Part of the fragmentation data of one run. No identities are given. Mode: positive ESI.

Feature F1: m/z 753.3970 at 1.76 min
mz_values = np.array([86.060, 105.102, 131.083, 244.093, 263.172, 753.398])
intensity_values = np.array([12, 17, 11, 5, 15, 100])

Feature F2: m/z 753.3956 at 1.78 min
mz_values = np.array([86.060, 105.102, 131.082, 245.161, 263.173, 350.203, 753.399])
intensity_values = np.array([12, 15, 8, 5, 11, 9, 100])

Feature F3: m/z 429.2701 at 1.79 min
mz_values = np.array([70.064, 183.150, 203.103, 215.140, 219.111, 429.272])
intensity_values = np.array([31, 5, 100, 18, 8, 16])

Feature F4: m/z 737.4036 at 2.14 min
mz_values = np.array([86.060, 131.082, 244.094, 247.177, 334.209, 737.400])
intensity_values = np.array([12, 9, 4, 17, 17, 100])

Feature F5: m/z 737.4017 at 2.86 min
mz_values = np.array([86.059, 131.081, 227.067, 334.208, 737.402])
intensity_values = np.array([10, 13, 4, 18, 100])

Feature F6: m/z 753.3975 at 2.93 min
mz_values = np.array([86.060, 105.102, 131.082, 244.094, 263.172, 350.202, 753.396])
intensity_values = np.array([10, 14, 9, 4, 11, 10, 100])

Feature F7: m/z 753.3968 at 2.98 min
mz_values = np.array([86.060, 105.103, 114.055, 131.083, 245.164, 263.171, 753.397])
intensity_values = np.array([10, 14, 5, 9, 5, 9, 100])

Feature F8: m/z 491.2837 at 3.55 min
mz_values = np.array([70.064, 136.076, 229.155, 245.129, 263.139, 279.134, 369.207, 491.284])
intensity_values = np.array([28, 26, 100, 8, 9, 7, 17, 4])

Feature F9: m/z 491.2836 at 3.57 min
mz_values = np.array([70.064, 72.080, 136.076, 229.156, 245.129, 263.140, 279.134, 369.206])
intensity_values = np.array([27, 5, 28, 100, 8, 7, 8, 13])

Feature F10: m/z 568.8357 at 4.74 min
mz_values = np.array([70.064, 72.080, 86.096, 129.102, 183.149, 213.088, 226.119, 228.171, 230.114, 339.204, 468.246, 568.836])
intensity_values = np.array([19, 4, 6, 9, 4, 9, 18, 6, 100, 9, 10, 30])

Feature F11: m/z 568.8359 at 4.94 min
mz_values = np.array([70.064, 129.103, 133.061, 213.088, 226.120, 228.172, 230.114, 231.117, 329.183, 339.203, 468.246, 568.838])
intensity_values = np.array([16, 6, 5, 9, 18, 4, 100, 11, 4, 10, 16, 49])

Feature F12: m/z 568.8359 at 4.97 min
mz_values = np.array([70.064, 129.103, 133.061, 213.088, 226.120, 228.171, 230.114, 231.117, 329.182, 339.203, 468.246, 568.838])
intensity_values = np.array([16, 6, 5, 9, 18, 5, 100, 11, 4, 11, 16, 47])

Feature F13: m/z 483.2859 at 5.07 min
mz_values = np.array([70.064, 84.044, 86.096, 101.071, 126.055, 183.150, 211.146, 215.140, 308.200, 316.186, 474.281, 483.286])
intensity_values = np.array([44, 4, 16, 4, 6, 12, 14, 100, 7, 9, 9, 10])

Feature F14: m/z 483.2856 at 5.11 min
mz_values = np.array([70.064, 74.059, 86.096, 126.056, 183.150, 211.145, 215.140, 308.198, 316.187, 474.282, 483.286])
intensity_values = np.array([38, 5, 14, 4, 14, 13, 100, 6, 9, 10, 6])

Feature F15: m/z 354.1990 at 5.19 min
mz_values = np.array([70.064, 116.071, 117.074, 166.061, 241.113, 252.081, 269.108])
intensity_values = np.array([37, 100, 4, 14, 9, 8, 26])

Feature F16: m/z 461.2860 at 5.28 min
mz_values = np.array([70.064, 86.096, 110.071, 138.067, 178.135, 206.130, 223.156, 251.152, 433.294, 461.288])
intensity_values = np.array([7, 5, 100, 6, 28, 5, 42, 57, 7, 53])

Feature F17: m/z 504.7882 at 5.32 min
mz_values = np.array([70.064, 86.096, 133.061, 197.130, 226.120, 230.114, 339.202, 504.789])
intensity_values = np.array([28, 7, 6, 6, 15, 100, 6, 5])

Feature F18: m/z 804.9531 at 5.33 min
mz_values = np.array([70.064, 155.082, 229.155, 230.159, 302.150, 376.224, 530.297])
intensity_values = np.array([4, 16, 100, 13, 8, 7, 83])

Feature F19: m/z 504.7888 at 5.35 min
mz_values = np.array([70.064, 86.096, 133.061, 159.092, 197.129, 213.088, 226.119, 230.114, 383.211, 504.786])
intensity_values = np.array([33, 11, 6, 5, 4, 9, 15, 100, 10, 5])

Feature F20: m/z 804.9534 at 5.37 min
mz_values = np.array([155.082, 229.156, 230.160, 302.151, 376.225, 530.297])
intensity_values = np.array([14, 100, 13, 9, 6, 84])

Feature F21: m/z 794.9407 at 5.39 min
mz_values = np.array([155.082, 229.156, 302.151, 376.224, 530.298])
intensity_values = np.array([12, 100, 9, 7, 66])

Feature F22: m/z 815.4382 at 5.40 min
mz_values = np.array([155.082, 229.156, 230.159, 244.130, 302.152, 337.225, 365.220, 376.225, 399.203, 530.298, 594.325])
intensity_values = np.array([16, 100, 13, 4, 8, 6, 10, 7, 4, 82, 10])

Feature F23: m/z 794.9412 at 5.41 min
mz_values = np.array([155.082, 229.156, 230.159, 302.151, 376.224, 530.297])
intensity_values = np.array([13, 100, 13, 9, 6, 60])

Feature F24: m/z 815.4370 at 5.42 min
mz_values = np.array([155.082, 229.156, 230.159, 302.150, 337.225, 365.219, 376.224, 530.298, 594.326])
intensity_values = np.array([16, 100, 12, 9, 6, 10, 8, 83, 11])

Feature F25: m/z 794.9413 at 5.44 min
mz_values = np.array([155.082, 229.155, 302.151, 376.224, 530.297])
intensity_values = np.array([12, 100, 11, 8, 68])

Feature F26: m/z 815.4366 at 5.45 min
mz_values = np.array([70.064, 155.082, 229.155, 230.159, 302.151, 337.224, 365.219, 376.224, 530.297, 594.324])
intensity_values = np.array([4, 15, 100, 13, 10, 7, 11, 7, 85, 12])

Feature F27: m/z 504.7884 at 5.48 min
mz_values = np.array([70.064, 72.080, 101.071, 133.061, 197.129, 213.088, 226.120, 230.114, 325.188, 339.203, 468.247, 504.789])
intensity_values = np.array([23, 4, 4, 5, 4, 9, 15, 100, 4, 6, 5, 5])

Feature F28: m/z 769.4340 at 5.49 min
mz_values = np.array([127.086, 155.082, 229.155, 230.159, 244.130, 302.151, 376.224, 530.297, 680.397, 766.489])
intensity_values = np.array([5, 17, 100, 12, 7, 9, 6, 72, 6, 4])

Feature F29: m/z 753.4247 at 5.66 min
mz_values = np.array([70.064, 199.108, 215.139, 217.135, 227.103, 229.155, 245.129, 268.166, 316.187, 344.182, 360.192, 453.245, 588.303, 653.362, 751.377, 753.431])
intensity_values = np.array([10, 6, 25, 16, 21, 6, 15, 10, 4, 100, 9, 5, 13, 15, 6, 20])

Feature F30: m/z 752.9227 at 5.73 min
mz_values = np.array([70.064, 169.134, 173.130, 197.129, 215.140, 226.119, 229.155, 245.129, 296.199, 316.188, 340.162, 360.194, 425.254, 453.247, 530.302, 545.292, 653.363, 751.378, 752.924])
intensity_values = np.array([17, 7, 5, 5, 100, 17, 27, 7, 9, 13, 29, 25, 9, 19, 5, 5, 60, 28, 48])

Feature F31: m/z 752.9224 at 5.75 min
mz_values = np.array([70.064, 173.128, 197.130, 211.145, 215.140, 226.121, 296.198, 316.188, 326.211, 340.163, 344.183, 360.194, 453.248, 537.303, 638.350, 653.361, 751.379, 752.921])
intensity_values = np.array([18, 7, 5, 6, 100, 20, 9, 13, 7, 28, 6, 26, 18, 4, 9, 57, 15, 49])

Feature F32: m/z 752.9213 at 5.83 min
mz_values = np.array([70.064, 173.129, 215.140, 226.119, 230.114, 308.197, 316.188, 331.161, 340.162, 357.188, 360.193, 409.245, 425.251, 453.246, 522.267, 537.303, 540.279, 545.294, 620.340, 635.352, 638.349, 653.361, 752.921])
intensity_values = np.array([11, 4, 100, 18, 6, 5, 13, 4, 36, 5, 4, 5, 10, 24, 5, 6, 5, 6, 4, 5, 11, 74, 51])

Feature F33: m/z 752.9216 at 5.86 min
mz_values = np.array([70.064, 173.129, 215.140, 226.120, 230.115, 308.198, 316.188, 340.163, 357.189, 360.193, 409.245, 425.252, 453.246, 537.306, 540.279, 545.294, 620.340, 635.352, 638.352, 653.362, 752.922])
intensity_values = np.array([11, 4, 100, 18, 6, 5, 15, 33, 4, 7, 5, 10, 25, 5, 6, 6, 4, 4, 10, 66, 44])

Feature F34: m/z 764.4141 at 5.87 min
mz_values = np.array([70.064, 173.130, 197.130, 211.145, 215.140, 226.119, 229.155, 244.131, 261.124, 310.214, 326.209, 357.214, 409.284, 553.335, 653.365])
intensity_values = np.array([16, 19, 14, 9, 41, 36, 7, 19, 9, 21, 13, 100, 4, 11, 5])

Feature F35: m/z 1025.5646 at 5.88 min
mz_values = np.array([70.064, 199.145, 245.114, 342.181, 355.161, 359.210, 373.172, 427.270, 455.265, 472.291, 486.270, 555.330, 566.298, 583.323, 584.326, 653.401, 682.391, 781.461, 827.430, 828.432, 1025.569])
intensity_values = np.array([2, 4, 9, 15, 6, 2, 4, 5, 20, 7, 7, 7, 2, 55, 19, 6, 7, 14, 52, 22, 100])

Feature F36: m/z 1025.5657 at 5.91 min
mz_values = np.array([70.064, 199.145, 245.115, 342.182, 355.162, 359.210, 373.173, 427.271, 455.266, 456.268, 472.292, 486.271, 555.330, 583.324, 584.327, 653.402, 682.393, 781.462, 827.431, 828.434, 1025.572])
intensity_values = np.array([3, 4, 10, 14, 6, 3, 4, 5, 21, 6, 7, 7, 8, 61, 19, 6, 8, 16, 59, 26, 100])

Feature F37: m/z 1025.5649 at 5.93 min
mz_values = np.array([70.064, 120.081, 199.145, 245.115, 342.182, 355.162, 359.211, 373.173, 427.271, 455.266, 472.293, 486.271, 555.331, 583.325, 584.328, 653.403, 682.394, 781.462, 827.432, 828.435, 1025.570])
intensity_values = np.array([2, 2, 4, 10, 15, 5, 2, 4, 5, 21, 7, 7, 7, 55, 18, 6, 7, 14, 53, 23, 100])

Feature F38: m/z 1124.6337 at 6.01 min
mz_values = np.array([70.065, 199.145, 296.198, 342.182, 344.182, 359.208, 427.271, 454.231, 455.267, 472.241, 486.272, 555.330, 583.325, 653.403, 682.392, 781.461, 926.498, 1100.573, 1122.562, 1124.636])
intensity_values = np.array([1, 3, 2, 10, 12, 2, 2, 4, 11, 6, 2, 3, 31, 4, 3, 14, 34, 1, 27, 100])

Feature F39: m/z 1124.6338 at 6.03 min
mz_values = np.array([199.145, 227.104, 296.198, 342.182, 344.183, 427.271, 454.231, 455.265, 472.241, 486.270, 555.333, 583.325, 653.403, 682.392, 781.459, 926.497, 1122.559, 1124.635])
intensity_values = np.array([3, 2, 2, 10, 11, 2, 4, 11, 6, 2, 2, 31, 4, 3, 15, 38, 27, 100])

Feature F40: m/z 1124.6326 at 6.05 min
mz_values = np.array([199.146, 229.119, 296.199, 342.182, 344.182, 427.270, 454.231, 455.266, 472.241, 486.272, 555.331, 583.324, 653.403, 682.395, 781.460, 926.497, 1122.561, 1124.636])
intensity_values = np.array([2, 1, 2, 9, 11, 2, 4, 10, 6, 2, 3, 30, 4, 3, 15, 34, 23, 100])

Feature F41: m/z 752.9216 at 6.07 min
mz_values = np.array([70.064, 169.135, 197.130, 215.140, 226.119, 230.114, 263.140, 296.198, 340.162, 360.193, 395.266, 453.247, 653.360, 752.921])
intensity_values = np.array([12, 9, 15, 37, 6, 8, 17, 38, 8, 100, 15, 6, 20, 20])

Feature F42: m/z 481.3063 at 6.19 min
mz_values = np.array([70.064, 86.096, 116.071, 147.077, 183.150, 211.145, 217.136, 229.157, 244.130, 310.213, 409.285, 481.308])
intensity_values = np.array([56, 18, 17, 24, 17, 19, 8, 16, 100, 20, 6, 6])

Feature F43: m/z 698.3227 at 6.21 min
mz_values = np.array([70.064, 120.082, 167.082, 183.150, 189.088, 211.145, 217.083, 229.155, 230.159, 245.116, 288.120, 326.206, 399.265, 462.234, 695.856, 698.323])
intensity_values = np.array([22, 4, 4, 8, 9, 8, 30, 56, 7, 10, 7, 4, 5, 4, 7, 100])

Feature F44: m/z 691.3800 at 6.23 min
mz_values = np.array([70.064, 147.077, 185.093, 217.135, 226.156, 229.155, 233.096, 244.130, 261.092, 691.380])
intensity_values = np.array([13, 19, 6, 9, 11, 14, 10, 100, 5, 51])

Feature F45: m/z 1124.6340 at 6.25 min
mz_values = np.array([199.145, 296.198, 342.182, 344.183, 359.209, 427.271, 454.231, 455.266, 456.270, 472.241, 486.273, 555.331, 583.326, 653.403, 682.395, 781.462, 827.431, 926.500, 1124.637])
intensity_values = np.array([2, 2, 9, 11, 2, 2, 4, 12, 3, 7, 3, 3, 36, 5, 4, 17, 2, 40, 100])

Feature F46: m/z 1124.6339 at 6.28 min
mz_values = np.array([199.146, 247.130, 296.199, 342.182, 344.182, 359.209, 427.273, 454.231, 455.266, 456.270, 472.243, 486.273, 555.332, 583.325, 653.405, 682.393, 781.462, 827.429, 926.500, 1124.640])
intensity_values = np.array([3, 2, 2, 10, 12, 2, 2, 5, 12, 3, 7, 3, 3, 35, 4, 4, 18, 2, 37, 100])

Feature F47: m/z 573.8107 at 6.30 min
mz_values = np.array([70.064, 72.080, 116.071, 126.055, 171.150, 183.150, 199.145, 217.135, 229.156, 245.131, 426.222, 474.745, 573.813])
intensity_values = np.array([67, 26, 10, 4, 43, 7, 37, 10, 15, 7, 5, 100, 71])

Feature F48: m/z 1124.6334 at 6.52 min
mz_values = np.array([199.145, 342.182, 344.182, 427.271, 454.229, 455.265, 456.269, 472.240, 486.271, 555.329, 583.323, 584.327, 653.402, 682.392, 753.467, 781.462, 782.464, 926.500, 927.503, 928.505, 1124.638])
intensity_values = np.array([3, 11, 13, 3, 6, 15, 4, 9, 4, 5, 58, 19, 10, 8, 3, 34, 15, 62, 32, 9, 100])

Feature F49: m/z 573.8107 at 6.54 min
mz_values = np.array([70.064, 72.080, 171.150, 199.145, 217.134, 426.217, 474.743, 573.811])
intensity_values = np.array([36, 15, 33, 26, 5, 7, 100, 55])

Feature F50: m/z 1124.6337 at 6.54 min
mz_values = np.array([199.145, 296.197, 342.181, 344.181, 427.269, 454.228, 455.264, 456.268, 472.239, 486.269, 555.329, 583.323, 584.326, 653.401, 682.391, 781.460, 926.498, 927.500, 928.503, 1124.637])
intensity_values = np.array([3, 2, 9, 11, 2, 5, 13, 4, 8, 4, 5, 51, 17, 8, 6, 26, 48, 24, 7, 100])

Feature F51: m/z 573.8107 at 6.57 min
mz_values = np.array([70.064, 72.080, 171.150, 199.145, 217.134, 426.217, 474.743, 573.811])
intensity_values = np.array([34, 16, 32, 28, 6, 7, 100, 60])

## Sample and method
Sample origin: Burkholderia dolosa
MS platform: impact II
Run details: extract: solid-phase extraction; medium: LB; time: 24 h; strain: AU0158
Dataset: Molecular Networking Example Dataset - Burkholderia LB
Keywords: Burkholderia, ornibactin
